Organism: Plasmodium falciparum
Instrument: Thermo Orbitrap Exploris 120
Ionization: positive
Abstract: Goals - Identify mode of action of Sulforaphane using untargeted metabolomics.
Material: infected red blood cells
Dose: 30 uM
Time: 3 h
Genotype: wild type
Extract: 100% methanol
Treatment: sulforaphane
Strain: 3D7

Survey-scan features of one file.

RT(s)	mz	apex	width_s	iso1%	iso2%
230	734.625	9.2e5	83	-	-
230	881.595	3.4e5	32	-	-
231	471.354	1.9e6	48	-	-
231	87.177	1.4e6	11	-	-
231	750.592	1.4e6	71	-	-
231	815.638	1.1e6	69	-	-
231	760.487	8.0e5	10	-	-
231	83.064	7.3e5	108	-	-
231	90.410	7.2e5	27	-	-
231	330.337	4.5e5	29	-	-
231	83.177	4.2e5	5	-	-
231	971.673	3.6e5	12	-	-
231	1028.789	3.0e5	5	-	-
231	801.619	8.6e5	71	-	-
231	762.548	3.9e5	10	-	-
231	274.274	3.0e5	15	-	-
231	106.086	2.7e5	28	-	-
232	665.590	4.2e5	29	-	-
232	823.605	4.1e5	21	-	-
232	786.539	4.0e5	15	-	-
232	703.546	3.1e5	9	-	-
233	855.578	3.4e5	29	-	-
233	760.450	2.7e5	5	-	-
233	795.611	2.5e5	6	-	-
234	814.633	1.9e6	90	-	-
234	838.629	1.0e6	57	59	-
234	755.576	4.5e5	13	-	-
234	90.291	2.9e5	35	-	-
235	624.557	3.7e5	7	-	-
235	586.540	3.3e5	5	-	-
235	80.062	2.5e5	11	-	-
236	72.081	1.3e6	54	-	-
236	760.669	5.5e5	27	-	-
236	568.566	4.4e5	18	-	-
236	818.659	4.3e5	13	-	-
236	128.071	4.2e5	41	-	-
236	698.256	3.2e5	6	-	-
237	89.071	3.8e5	26	-	-
238	186.124	4.8e5	29	-	-
238	194.118	3.3e5	13	-	-
